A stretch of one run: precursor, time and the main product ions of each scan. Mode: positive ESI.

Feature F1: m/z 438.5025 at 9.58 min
m/e | rel_int
438.5007 | 999
436.3140 | 155
98.9898 | 143
174.9833 | 135
242.2285 | 131
120.0857 | 129
193.1244 | 127
366.3150 | 119
184.0701 | 117
268.2974 | 113
270.3232 | 113
311.1960 | 107
350.8973 | 107
191.1791 | 103
395.3217 | 103
125.0969 | 101
86.0987 | 99
265.1419 | 97

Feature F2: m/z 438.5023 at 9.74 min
m/e | rel_int
438.5036 | 999
221.0889 | 131
273.1215 | 131
296.3276 | 128
187.2228 | 124
368.3839 | 124
178.0734 | 116
379.1828 | 116
184.0714 | 112
407.4722 | 112
76.9672 | 110
227.1536 | 108
131.0853 | 100
154.9185 | 99
239.9693 | 99
303.1312 | 99
349.2201 | 93
212.2355 | 91

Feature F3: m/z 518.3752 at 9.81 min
m/e | rel_int
361.1927 | 999
516.3575 | 386
305.1320 | 265
417.2558 | 174
259.2358 | 166
515.3136 | 156
515.3510 | 156
150.0999 | 154
515.5347 | 152
377.3039 | 142
415.3829 | 137
229.1593 | 133
250.0709 | 131
347.1319 | 129
433.3215 | 129
93.0727 | 125
161.1076 | 125
345.3528 | 117

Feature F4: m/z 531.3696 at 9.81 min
m/e | rel_int
361.1919 | 999
417.2556 | 367
362.1888 | 266
305.1335 | 253
249.0716 | 202
306.1322 | 196
418.2782 | 178
457.2885 | 158
413.2602 | 152
361.1542 | 151
334.1704 | 140
362.1572 | 136
148.0176 | 132
498.4111 | 132
376.2776 | 130
264.2526 | 125
121.1021 | 121
224.9718 | 119

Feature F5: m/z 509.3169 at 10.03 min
m/e | rel_int
509.3141 | 999
186.1174 | 175
256.2688 | 175
300.3102 | 175
123.1150 | 162
125.0947 | 159
254.2891 | 159
340.3616 | 155
240.2680 | 150
283.2932 | 146
507.0440 | 137
102.0951 | 127
390.1376 | 127
507.7157 | 127
221.1420 | 125
284.2950 | 123
95.0894 | 121
120.0923 | 121

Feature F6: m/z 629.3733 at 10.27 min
m/e | rel_int
629.3707 | 999
101.0773 | 204
263.2421 | 167
302.1698 | 157
252.2676 | 140
509.2935 | 132
488.4144 | 130
127.0745 | 116
627.3436 | 114
191.1324 | 109
262.2529 | 107
613.3671 | 105
283.2564 | 103
573.4670 | 101
610.3039 | 101
335.2577 | 99
512.4025 | 99
106.0697 | 97

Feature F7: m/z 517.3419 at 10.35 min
m/e | rel_int
363.1710 | 999
307.1088 | 555
251.0475 | 545
515.3537 | 295
419.2323 | 245
308.1129 | 169
365.1695 | 162
252.0468 | 114
364.1744 | 103
438.4386 | 82
469.3108 | 79
159.8812 | 78
221.0121 | 77
292.0896 | 76
195.0298 | 73
88.0490 | 68
162.1361 | 67
244.8033 | 67

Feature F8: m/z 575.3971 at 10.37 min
m/e | rel_int
363.1691 | 999
419.2334 | 401
573.4958 | 297
497.2839 | 253
307.1132 | 223
475.2996 | 203
364.1742 | 177
121.0287 | 138
208.1422 | 132
374.2828 | 132
516.3294 | 132
572.4695 | 130
499.2413 | 126
135.1238 | 120
536.9844 | 118
420.2352 | 116
369.3192 | 112
517.4774 | 108

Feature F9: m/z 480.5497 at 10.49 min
m/e | rel_int
480.5445 | 999
256.2622 | 214
478.5019 | 154
464.5301 | 151
308.1460 | 120
264.2689 | 111
313.0083 | 109
228.2305 | 107
310.3097 | 107
421.3598 | 107
336.3676 | 105
441.3128 | 105
288.1789 | 99
415.0792 | 99
314.9526 | 97
337.2408 | 97
84.9305 | 95
284.3315 | 95

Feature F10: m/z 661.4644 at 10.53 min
m/e | rel_int
661.4625 | 999
489.3558 | 306
405.2271 | 158
659.4240 | 94
467.3766 | 87
490.3530 | 85
406.2194 | 81
490.3917 | 75
133.0866 | 73
264.2645 | 72
331.3167 | 72
407.2288 | 72
233.1804 | 62
159.0653 | 60
383.2444 | 60
109.0839 | 57
197.1033 | 57
261.1210 | 57

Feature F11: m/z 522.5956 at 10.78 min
m/e | rel_int
522.5951 | 999
480.5144 | 93
520.5839 | 86
270.3154 | 63
254.2831 | 57
270.2788 | 55
282.3105 | 53
284.2957 | 46
278.2405 | 44
404.3524 | 43
107.0895 | 41
255.3204 | 40
222.1512 | 39
300.3550 | 39
520.6321 | 39
381.3302 | 39
425.3393 | 39
245.0798 | 37

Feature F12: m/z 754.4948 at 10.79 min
m/e | rel_int
184.0752 | 999
146.9847 | 175
583.3163 | 118
694.5069 | 111
711.3825 | 108
709.3824 | 104
689.6290 | 98
697.4750 | 79
104.1094 | 75
710.3840 | 71
574.4805 | 70
573.4905 | 67
120.9652 | 66
575.3490 | 65
751.2730 | 65
184.1106 | 64
496.3363 | 63
572.5012 | 60

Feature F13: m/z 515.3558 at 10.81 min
m/e | rel_int
515.3530 | 999
338.1758 | 151
135.0013 | 137
372.3508 | 129
256.2604 | 123
426.7834 | 121
409.7906 | 111
198.9046 | 107
453.7791 | 107
135.1099 | 105
386.1938 | 103
512.3890 | 101
112.0855 | 99
410.3542 | 99
109.0652 | 97
199.1121 | 95
496.4646 | 89
284.2676 | 87

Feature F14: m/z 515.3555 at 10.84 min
m/e | rel_int
515.3520 | 999
283.2589 | 211
202.1162 | 195
142.0901 | 153
256.2931 | 144
306.8072 | 141
387.1787 | 139
459.0662 | 139
409.7945 | 130
473.2762 | 127
204.1361 | 125
218.9217 | 125
281.9063 | 125
399.2480 | 123
257.2838 | 121
285.2839 | 121
300.2756 | 118
256.2645 | 107

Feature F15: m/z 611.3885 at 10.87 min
m/e | rel_int
609.3391 | 999
565.5638 | 346
233.1757 | 226
206.1462 | 160
113.0641 | 155
203.1348 | 155
523.2722 | 153
282.2870 | 146
498.1357 | 144
233.1484 | 137
593.5082 | 132
519.9444 | 130
341.1982 | 127
591.5147 | 120
313.2054 | 115
592.5837 | 115
469.1209 | 111
608.5616 | 111

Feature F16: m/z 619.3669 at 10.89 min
m/e | rel_int
619.3701 | 999
558.0255 | 360
540.0056 | 352
573.3552 | 352
616.5836 | 328
205.1030 | 250
562.4907 | 246
199.1823 | 242
264.2794 | 237
497.2888 | 233
277.2135 | 229
245.1081 | 221
396.9478 | 221
573.0626 | 221
597.4473 | 221
417.9594 | 213
615.5810 | 213
106.9704 | 205

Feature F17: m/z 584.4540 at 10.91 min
m/e | rel_int
282.2800 | 999
124.1126 | 848
582.3076 | 761
274.1705 | 658
311.2963 | 650
283.2866 | 539
299.3106 | 539
389.2588 | 539
95.0488 | 476
453.7285 | 468
149.1322 | 460
227.2016 | 460
182.0960 | 452
207.8107 | 452
117.0921 | 444
582.4323 | 444
584.4489 | 428
138.1280 | 412

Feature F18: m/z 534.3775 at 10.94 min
m/e | rel_int
282.2804 | 999
299.3048 | 197
408.7863 | 112
398.3618 | 102
281.2959 | 98
532.4901 | 89
531.3925 | 67
252.2835 | 61
363.7856 | 61
488.3837 | 61
531.3166 | 61
317.2001 | 60
369.1664 | 60
453.7806 | 60
427.0177 | 59
199.0841 | 58
412.3903 | 58
264.2752 | 57

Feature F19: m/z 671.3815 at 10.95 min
m/e | rel_int
671.3827 | 999
284.2643 | 101
213.1051 | 96
543.4433 | 92
393.2850 | 90
274.1836 | 86
87.0447 | 85
217.0874 | 85
553.3444 | 85
604.5573 | 83
413.2586 | 82
233.1728 | 80
60.9235 | 79
415.9462 | 79
669.4232 | 79
283.3267 | 76
218.9277 | 74
277.1407 | 72

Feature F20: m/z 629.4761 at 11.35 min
m/e | rel_int
629.4746 | 999
627.3553 | 447
227.1358 | 144
362.2899 | 131
342.9266 | 125
611.5377 | 119
82.9491 | 116
612.4671 | 112
415.3670 | 106
223.1094 | 104
461.4037 | 99
270.2450 | 97
363.1606 | 95
611.4836 | 93
163.1452 | 91
351.2441 | 91
373.2416 | 91
458.3601 | 91

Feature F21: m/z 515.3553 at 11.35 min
m/e | rel_int
515.3550 | 999
470.3208 | 202
352.2880 | 185
353.2737 | 167
290.2310 | 164
477.0032 | 164
471.3026 | 161
163.0944 | 152
231.7849 | 149
513.2133 | 149
138.1375 | 144
285.2642 | 144
184.8911 | 141
282.0836 | 141
512.5191 | 141
386.9954 | 138
469.3024 | 138
179.1415 | 135

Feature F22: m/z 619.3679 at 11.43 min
m/e | rel_int
619.3664 | 999
282.2740 | 294
157.1434 | 184
221.1837 | 174
417.3912 | 171
264.2658 | 166
477.9965 | 159
283.2622 | 154
375.9695 | 152
234.1850 | 149
573.3472 | 149
292.2632 | 147
334.0037 | 145
337.3506 | 145
246.9823 | 142
616.5798 | 140
80.9482 | 135
156.1384 | 130

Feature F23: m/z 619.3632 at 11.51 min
m/e | rel_int
619.3614 | 999
195.9302 | 149
207.2034 | 147
233.1665 | 144
540.0051 | 144
389.2597 | 142
173.1160 | 140
616.5731 | 140
351.2509 | 138
421.2450 | 138
574.7144 | 133
310.3338 | 131
558.0270 | 131
250.2037 | 129
100.0805 | 126
203.1772 | 126
216.9174 | 126
573.3671 | 124

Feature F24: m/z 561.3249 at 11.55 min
m/e | rel_int
559.5211 | 999
561.3194 | 895
559.3784 | 594
515.3155 | 249
310.3153 | 222
282.2752 | 180
284.3013 | 147
412.3218 | 140
211.0181 | 138
265.2683 | 136
183.2083 | 131
325.1084 | 125
135.0014 | 120
558.1128 | 120
388.2480 | 118
197.1174 | 113
306.9607 | 111
475.2463 | 109

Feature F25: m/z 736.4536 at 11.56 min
m/e | rel_int
184.0757 | 999
439.1923 | 270
734.5853 | 215
597.5032 | 192
281.0062 | 190
495.2565 | 181
717.6055 | 181
153.0611 | 178
120.9675 | 175
710.9753 | 175
302.1144 | 169
649.6245 | 166
219.2073 | 164
186.9917 | 161
86.0977 | 158
341.2279 | 158
628.9881 | 158
690.5483 | 158

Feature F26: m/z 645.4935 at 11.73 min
m/e | rel_int
608.4220 | 999
609.4208 | 103
216.9234 | 95
264.2695 | 90
531.3823 | 90
223.1009 | 70
200.1210 | 66
109.0987 | 60
627.7538 | 59
645.4895 | 59
133.0892 | 58
163.0033 | 57
483.0054 | 56
394.1972 | 52
586.5667 | 50
270.1867 | 49
249.1524 | 48
448.0104 | 48

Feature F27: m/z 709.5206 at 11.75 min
m/e | rel_int
124.0883 | 999
530.3751 | 334
474.3183 | 265
707.4775 | 220
586.4310 | 213
475.3294 | 171
197.0786 | 146
510.5514 | 138
123.0945 | 132
135.0062 | 123
125.0795 | 121
203.0361 | 121
450.9854 | 119
545.0442 | 119
587.4446 | 119
298.9757 | 117
664.4475 | 117
426.5175 | 115

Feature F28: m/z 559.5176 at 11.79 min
m/e | rel_int
559.5190 | 999
500.9221 | 233
62.0207 | 213
264.2626 | 207
463.2546 | 197
193.1164 | 164
203.1238 | 154
499.3856 | 149
283.2869 | 143
322.9367 | 138
345.0428 | 136
388.1578 | 131
480.4392 | 131
213.1082 | 125
557.5760 | 125
107.0836 | 123
225.8823 | 123
183.1035 | 118

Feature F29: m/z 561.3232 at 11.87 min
m/e | rel_int
561.3293 | 999
559.5151 | 688
559.3817 | 539
559.4225 | 180
516.3300 | 165
132.0842 | 163
492.9106 | 153
515.3683 | 153
285.1468 | 146
330.8469 | 141
536.8467 | 139
90.9810 | 137
285.2979 | 129
194.0761 | 120
459.2842 | 120
227.1958 | 117
501.2737 | 117
289.1383 | 115

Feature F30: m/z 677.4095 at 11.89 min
m/e | rel_int
677.4100 | 999
101.0654 | 162
111.1238 | 151
495.2507 | 149
108.0918 | 139
135.0823 | 135
675.6135 | 135
436.2769 | 126
297.2763 | 120
497.2669 | 116
654.3602 | 112
397.3679 | 108
656.3041 | 108
659.5724 | 108
149.1322 | 106
191.1407 | 106
447.2986 | 104
551.3311 | 104

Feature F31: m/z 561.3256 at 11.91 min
m/e | rel_int
561.3209 | 999
559.5155 | 610
559.3840 | 370
515.3115 | 190
217.2046 | 148
473.2722 | 145
558.3920 | 137
458.3513 | 126
504.1746 | 126
282.2771 | 124
274.8984 | 113
263.2357 | 111
112.0538 | 109
310.3131 | 109
233.0788 | 107
213.1051 | 105
112.0877 | 101
322.3258 | 101

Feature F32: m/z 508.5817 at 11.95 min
m/e | rel_int
508.5801 | 999
254.2883 | 251
270.3102 | 220
469.3786 | 183
323.7371 | 174
288.0574 | 165
489.5090 | 165
228.2254 | 158
136.0358 | 155
256.2805 | 151
506.6012 | 146
287.1877 | 142
398.1964 | 137
195.9914 | 135
244.9401 | 135
313.2334 | 130
257.2712 | 128
282.3239 | 128

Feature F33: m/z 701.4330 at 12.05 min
m/e | rel_int
184.0749 | 999
701.4294 | 833
698.6069 | 278
698.4485 | 269
699.5845 | 228
131.0363 | 178
258.1653 | 178
563.5343 | 178
645.3627 | 178
613.5803 | 175
343.7742 | 172
184.1057 | 169
245.9185 | 169
297.1809 | 158
361.2431 | 158
203.1297 | 155
425.0205 | 150
263.2524 | 147

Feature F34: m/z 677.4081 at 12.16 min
m/e | rel_int
677.4025 | 999
631.3974 | 166
619.0065 | 144
399.1524 | 142
131.0715 | 137
663.4455 | 132
195.1100 | 130
292.3169 | 130
501.8201 | 130
510.9722 | 127
675.4457 | 122
674.5471 | 120
264.2652 | 115
200.1315 | 113
546.4775 | 113
534.4992 | 110
636.4072 | 110
604.6739 | 106

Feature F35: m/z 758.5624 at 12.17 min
m/e | rel_int
184.0736 | 999
185.0794 | 119
133.0864 | 77
226.9676 | 72
441.2562 | 69
423.1933 | 64
189.1122 | 62
573.4876 | 61
537.0712 | 60
125.0035 | 59
146.9818 | 59
615.5642 | 58
754.5627 | 57
120.9651 | 56
121.0985 | 55
299.0653 | 55
502.3501 | 53
574.4738 | 52

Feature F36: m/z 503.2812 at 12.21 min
m/e | rel_int
503.2830 | 999
457.2804 | 519
501.3701 | 291
458.2853 | 211
240.9065 | 200
208.9127 | 183
278.2737 | 166
353.2214 | 151
460.4180 | 151
449.2475 | 148
500.5528 | 146
501.2869 | 143
484.2941 | 137
500.5056 | 134
223.0708 | 128
208.8897 | 123
399.2318 | 123
399.2883 | 123

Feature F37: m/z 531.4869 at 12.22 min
m/e | rel_int
531.4836 | 999
357.2452 | 217
283.2634 | 170
380.2444 | 164
95.0508 | 162
269.8661 | 156
280.8697 | 156
164.1394 | 135
377.8141 | 135
529.8870 | 132
176.0659 | 122
371.1631 | 122
489.3994 | 122
283.8224 | 119
363.7935 | 119
118.9884 | 117
193.0694 | 117
226.9568 | 117

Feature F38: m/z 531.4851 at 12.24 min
m/e | rel_int
531.4840 | 999
148.9597 | 122
327.2297 | 92
96.9260 | 88
446.9828 | 86
485.3087 | 82
189.1696 | 79
200.9563 | 79
395.3135 | 76
264.2685 | 72
371.3463 | 71
175.0963 | 69
453.8042 | 69
467.8042 | 69
515.5342 | 68
90.9770 | 65
203.1432 | 65
529.4468 | 65

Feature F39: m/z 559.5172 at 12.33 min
m/e | rel_int
559.5186 | 999
90.9791 | 232
448.7674 | 195
158.1218 | 184
457.2788 | 184
87.0448 | 181
215.2027 | 179
148.9746 | 173
337.9570 | 173
284.9388 | 156
330.2723 | 154
405.9774 | 154
226.9412 | 145
544.7979 | 145
164.1217 | 142
197.0003 | 142
161.1103 | 140
556.5622 | 140

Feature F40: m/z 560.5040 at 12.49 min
m/e | rel_int
560.5082 | 999
541.0236 | 214
265.1749 | 191
424.9549 | 181
558.5374 | 181
264.8513 | 174
542.8793 | 174
504.4479 | 171
235.1352 | 168
205.9955 | 164
358.9911 | 164
557.5831 | 164
542.3375 | 161
558.4683 | 154
118.9777 | 148
195.0968 | 148
291.9883 | 148
316.8787 | 148

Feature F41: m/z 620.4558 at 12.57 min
m/e | rel_int
561.5107 | 999
560.4986 | 789
618.5991 | 249
558.0240 | 228
534.9780 | 200
618.9282 | 197
287.1304 | 182
560.6443 | 182
83.0867 | 173
316.9949 | 173
329.9506 | 170
540.0028 | 170
80.9519 | 164
123.1239 | 161
557.3262 | 161
573.4006 | 161
547.1662 | 155
617.5538 | 155

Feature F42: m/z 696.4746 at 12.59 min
m/e | rel_int
560.5019 | 999
561.5024 | 273
562.5571 | 200
562.5073 | 188
222.1336 | 136
335.2690 | 87
693.4696 | 80
87.0466 | 72
215.1647 | 72
506.3018 | 72
639.5010 | 72
443.6613 | 71
583.0036 | 71
289.1991 | 70
158.0192 | 68
262.1695 | 67
319.2113 | 67
435.3019 | 67

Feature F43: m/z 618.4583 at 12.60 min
m/e | rel_int
560.4992 | 999
561.5008 | 516
615.5866 | 456
616.5877 | 225
562.5026 | 202
615.4438 | 176
616.6705 | 165
560.5627 | 149
341.2206 | 135
283.2666 | 126
491.3097 | 124
150.9755 | 121
573.3704 | 121
176.0606 | 105
512.5334 | 105
237.1173 | 103
429.3254 | 101
561.3271 | 101

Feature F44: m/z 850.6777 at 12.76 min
m/e | rel_int
850.6726 | 999
807.9944 | 183
286.9996 | 173
666.5143 | 173
181.0972 | 163
489.0879 | 160
670.6313 | 158
501.3321 | 150
131.0356 | 143
794.5299 | 138
836.5801 | 138
242.2848 | 128
651.3241 | 128
726.5057 | 128
627.3651 | 123
235.1566 | 115
665.6268 | 115
790.9368 | 115

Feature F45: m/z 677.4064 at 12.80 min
m/e | rel_int
607.3936 | 999
551.3270 | 691
677.4053 | 628
495.2677 | 605
663.4502 | 482
439.2023 | 254
560.4973 | 223
551.4050 | 217
625.8059 | 203
496.2680 | 191
608.3979 | 188
308.2574 | 183
495.3171 | 183
283.2764 | 174
173.9829 | 166
608.3586 | 163
247.0631 | 160
419.2851 | 160

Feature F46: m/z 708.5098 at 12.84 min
m/e | rel_int
607.3904 | 999
551.3271 | 626
552.3311 | 514
495.2617 | 435
664.4596 | 369
663.4510 | 340
608.3955 | 185
496.2661 | 172
609.4053 | 158
665.4487 | 127
639.4962 | 81
493.1748 | 80
439.2015 | 79
684.7722 | 70
133.1003 | 69
664.5828 | 66
494.6591 | 65
462.9331 | 63

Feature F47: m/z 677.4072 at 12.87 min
m/e | rel_int
551.3279 | 999
495.2647 | 879
607.3900 | 843
663.4523 | 363
552.3306 | 246
608.3960 | 171
664.4537 | 168
496.2713 | 129
677.4071 | 76
439.2057 | 71
383.1416 | 27
440.2025 | 24
455.8907 | 20

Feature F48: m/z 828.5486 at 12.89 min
m/e | rel_int
166.0992 | 999
165.1140 | 192
685.4421 | 170
124.0880 | 155
264.2681 | 129
618.6147 | 112
630.6187 | 106
166.1288 | 80
69.0685 | 77
164.0810 | 77
167.1015 | 76
283.2904 | 76
564.9789 | 74
125.0884 | 72
265.2654 | 72
495.2572 | 72
760.5590 | 71
701.4022 | 70

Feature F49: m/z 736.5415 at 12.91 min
m/e | rel_int
184.0735 | 999
670.6002 | 367
135.1196 | 268
109.1008 | 197
639.4623 | 197
664.4277 | 197
482.4464 | 193
671.6168 | 193
629.7875 | 181
164.0124 | 177
274.8860 | 174
607.3899 | 174
242.2853 | 158
575.5020 | 158
696.4706 | 158
147.1149 | 155
258.2836 | 155
523.3194 | 148

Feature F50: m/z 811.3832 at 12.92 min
m/e | rel_int
685.4384 | 999
184.0742 | 403
144.1166 | 332
147.0531 | 226
686.5962 | 207
149.0840 | 191
686.4377 | 191
150.1084 | 189
687.4373 | 177
147.0956 | 167
580.5356 | 160
200.1154 | 153
809.5936 | 153
146.9872 | 146
261.1649 | 139
644.0296 | 134
808.5715 | 132
573.3784 | 125

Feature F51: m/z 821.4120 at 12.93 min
m/e | rel_int
685.4343 | 999
686.4324 | 699
687.4396 | 243
159.1034 | 155
160.0789 | 125
156.1413 | 114
158.9630 | 114
219.1283 | 112
233.1795 | 112
158.0995 | 105
157.1736 | 101
164.1194 | 101
496.6522 | 101
147.1149 | 99
158.1795 | 97
200.1266 | 97
817.5467 | 95
161.0853 | 94

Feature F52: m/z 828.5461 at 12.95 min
m/e | rel_int
166.1001 | 999
124.0884 | 195
264.2727 | 176
630.6215 | 155
648.6304 | 150
167.1021 | 149
184.0725 | 149
265.2720 | 127
685.4438 | 115
608.3818 | 108
165.1138 | 102
649.6184 | 93
824.6581 | 89
164.1501 | 82
252.2745 | 81
166.1658 | 77
762.5048 | 76
164.0327 | 75

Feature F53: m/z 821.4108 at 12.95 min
m/e | rel_int
685.4324 | 999
687.4409 | 371
686.4384 | 369
184.0777 | 209
158.1583 | 147
128.1144 | 138
472.2142 | 138
158.1018 | 132
115.0792 | 116
382.2208 | 116
157.1710 | 108
570.5256 | 103
677.5108 | 103
779.3402 | 103
687.5440 | 99
499.6999 | 97
817.5665 | 97
663.3107 | 92

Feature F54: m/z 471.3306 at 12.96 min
m/e | rel_int
471.3299 | 999
185.1266 | 159
469.3633 | 143
235.0560 | 110
153.0614 | 106
427.2692 | 104
175.0600 | 98
427.3596 | 98
122.0962 | 86
233.0762 | 77
304.9897 | 75
469.2556 | 71
230.0121 | 69
469.3073 | 67
135.0040 | 47

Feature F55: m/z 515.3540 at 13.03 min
m/e | rel_int
515.3544 | 999
283.2563 | 302
469.3083 | 217
374.3710 | 199
256.2652 | 192
350.8042 | 186
188.9866 | 183
284.2575 | 159
106.9724 | 150
257.2583 | 150
206.9003 | 147
319.2105 | 134
336.8026 | 134
513.4964 | 134
309.8089 | 128
318.7880 | 128
502.5509 | 125
513.5729 | 125

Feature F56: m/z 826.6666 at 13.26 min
m/e | rel_int
184.0752 | 999
165.1154 | 153
826.6766 | 123
166.0975 | 87
384.3796 | 87
552.5201 | 71
725.5400 | 66
265.2721 | 63
148.0878 | 59
284.7539 | 57
403.0424 | 56
306.0245 | 54
563.5048 | 53
175.0307 | 52
185.0776 | 52
381.3225 | 52
435.7663 | 51
824.6406 | 51

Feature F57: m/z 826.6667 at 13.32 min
m/e | rel_int
184.0755 | 999
689.6342 | 265
264.2673 | 170
826.6752 | 167
53.0734 | 142
110.9206 | 128
630.6332 | 121
167.0348 | 111
111.1196 | 103
146.9988 | 103
534.2562 | 103
774.6564 | 101
160.9814 | 98
305.9758 | 98
615.7819 | 96
563.5269 | 93
549.4049 | 92
156.0438 | 90

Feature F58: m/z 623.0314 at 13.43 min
m/e | rel_int
540.0042 | 999
623.0305 | 892
558.0060 | 444
395.9588 | 425
393.9708 | 417
475.9834 | 333
333.9594 | 306
405.2759 | 306
253.8834 | 279
477.9832 | 268
505.0270 | 260
380.7944 | 245
553.4843 | 245
132.9673 | 241
455.9864 | 241
289.9123 | 237
287.9512 | 234
311.9503 | 234

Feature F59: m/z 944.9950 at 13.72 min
m/e | rel_int
944.9914 | 999
735.9103 | 355
785.6327 | 265
400.6991 | 258
769.9054 | 258
172.0742 | 250
627.7070 | 250
229.1532 | 246
907.2995 | 238
856.9152 | 222
755.7408 | 203
834.5668 | 199
254.9329 | 195
325.2408 | 191
695.4929 | 187
897.9650 | 183
775.0711 | 180
627.3435 | 176

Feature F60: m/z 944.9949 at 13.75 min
m/e | rel_int
944.9940 | 999
708.5969 | 296
713.5052 | 278
681.7065 | 269
651.7943 | 264
366.2008 | 260
700.6766 | 260
311.9328 | 246
566.7888 | 242
436.6711 | 215
837.5786 | 215
941.8533 | 215
760.1736 | 211
115.0447 | 202
314.8571 | 188
622.0472 | 188
707.7082 | 184
746.1157 | 184

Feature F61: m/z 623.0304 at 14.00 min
m/e | rel_int
540.0077 | 999
623.0331 | 931
475.9940 | 545
477.9898 | 406
393.9706 | 393
167.9996 | 364
413.9760 | 351
455.9825 | 345
558.0153 | 293
478.9877 | 274
415.9677 | 237
476.0524 | 219
353.9649 | 190
558.0677 | 177
426.8780 | 171
354.9342 | 169
292.9190 | 166
381.8738 | 166

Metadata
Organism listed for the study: Homo sapiens
Acquired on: maXis
Preparation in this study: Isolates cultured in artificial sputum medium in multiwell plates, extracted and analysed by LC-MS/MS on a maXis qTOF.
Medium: artificial sputum medium
Material: culture
Study: CF Strains ASM Media
Tags: Cystic Fibrosis, isolates, pathogen
